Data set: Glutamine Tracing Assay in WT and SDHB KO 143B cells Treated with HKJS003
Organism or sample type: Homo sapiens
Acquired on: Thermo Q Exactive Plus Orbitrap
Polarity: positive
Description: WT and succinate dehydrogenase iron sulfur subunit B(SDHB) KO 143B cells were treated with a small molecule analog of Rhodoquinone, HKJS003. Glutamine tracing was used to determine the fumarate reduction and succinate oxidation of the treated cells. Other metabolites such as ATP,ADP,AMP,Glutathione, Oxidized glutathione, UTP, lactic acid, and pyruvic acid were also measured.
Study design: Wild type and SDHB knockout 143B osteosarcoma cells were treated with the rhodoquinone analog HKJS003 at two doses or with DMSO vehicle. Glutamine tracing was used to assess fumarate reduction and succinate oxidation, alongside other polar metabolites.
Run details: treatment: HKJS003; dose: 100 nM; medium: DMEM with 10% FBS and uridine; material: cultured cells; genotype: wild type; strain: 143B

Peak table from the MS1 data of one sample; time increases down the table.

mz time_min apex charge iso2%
401.214 7.89 2.7e5 - -
309.129 7.89 2.4e5 - -
666.132 7.89 2.2e5 - -
98.061 7.89 1.9e5 - -
295.044 7.89 1.8e5 - -
120.081 7.89 1.7e5 - -
120.075 7.89 1.6e5 - -
115.087 7.89 1.3e5 - -
89.108 7.89 1.2e5 - -
143.155 7.89 9.7e4 - -
416.373 7.89 8.6e4 - -
164.092 7.89 8.5e4 - -
225.173 7.91 5.1e5 - -
399.138 7.91 3.7e5 - -
468.141 7.91 3.2e5 - -
284.080 7.91 3.0e5 - -
157.074 7.91 2.7e5 - -
178.059 7.91 2.7e5 - -
385.154 7.91 2.0e5 - -
375.199 7.91 1.7e5 - -
338.051 7.91 1.6e5 - -
124.076 7.91 1.1e5 - -
491.180 7.93 5.0e5 - -
136.048 7.93 1.8e5 - -
93.045 7.93 1.6e5 - -
122.097 7.96 1.3e5 - -
165.051 7.98 1.5e5 - -
132.028 8.01 4.5e5 - -
537.697 8.01 2.9e5 - -
159.149 8.01 2.1e5 - -
258.055 8.01 2.1e5 - -
112.112 8.01 2.0e5 - -
167.155 8.01 1.4e5 - -
258.072 8.03 4.7e5 - -
98.984 8.03 3.7e5 - -
261.605 8.08 5.2e5 - -
445.163 8.08 4.3e5 - -
71.073 8.08 2.3e5 - -
132.126 8.10 4.8e5 - -
142.087 8.12 2.6e5 - -
146.980 8.12 2.4e5 - -
112.087 8.12 1.8e5 - -
469.198 8.15 4.1e5 - -
166.027 8.15 2.3e5 - -
114.111 8.15 2.2e5 - -
87.056 8.15 1.9e5 - -
258.076 8.17 3.0e5 - -
76.076 8.19 1.8e5 - -
97.108 8.19 1.6e5 - -
90.062 8.22 2.7e5 - -
136.115 8.24 5.3e5 - -
148.074 8.24 4.6e5 - -
87.049 8.24 4.2e5 - -
129.139 8.24 3.5e5 - -
73.790 8.24 2.7e5 - -
89.048 8.24 2.3e5 - -
118.053 8.26 5.0e5 - -
112.071 8.26 3.5e5 - -
75.058 8.26 2.6e5 - -
332.562 8.29 4.8e5 - -
128.018 8.29 4.5e5 - -
90.063 8.29 4.4e5 - -
329.137 8.29 4.2e5 - -
178.088 8.29 1.9e5 - -
152.087 8.31 4.3e5 - -
217.083 8.31 4.3e5 - -
686.099 8.31 4.2e5 - -
182.165 8.31 3.8e5 - -
106.075 8.34 4.0e5 - -
542.069 8.34 2.8e5 - -
365.175 8.34 2.6e5 - -
195.123 8.34 2.5e5 - -
136.042 8.36 3.0e5 - -
154.121 8.36 2.9e5 - -
120.081 8.36 2.1e5 - -
91.071 8.36 1.9e5 - -
269.211 8.36 1.4e5 - -
79.022 8.38 2.1e5 - -
482.217 8.38 1.7e5 - -
272.172 8.41 4.3e5 - -
190.119 8.41 3.2e5 - -
154.113 8.41 3.2e5 - -
192.043 8.43 5.2e5 - -
158.046 8.43 4.8e5 - -
234.077 8.43 3.7e5 - -
179.064 8.43 2.4e5 - -
194.085 8.43 2.3e5 - -
178.059 8.43 2.0e5 - -
329.149 8.43 1.6e5 - -
105.045 8.43 9.9e4 - -
246.181 8.45 4.4e5 - -
198.051 8.45 3.5e5 - -
177.078 8.45 2.6e5 - -
157.170 8.45 2.5e5 - -
191.068 8.45 2.4e5 - -
112.113 8.45 2.2e5 - -
298.957 8.45 1.9e5 - -
217.070 8.45 1.9e5 - -
250.051 8.45 1.9e5 - -
280.092 8.45 1.8e5 - -
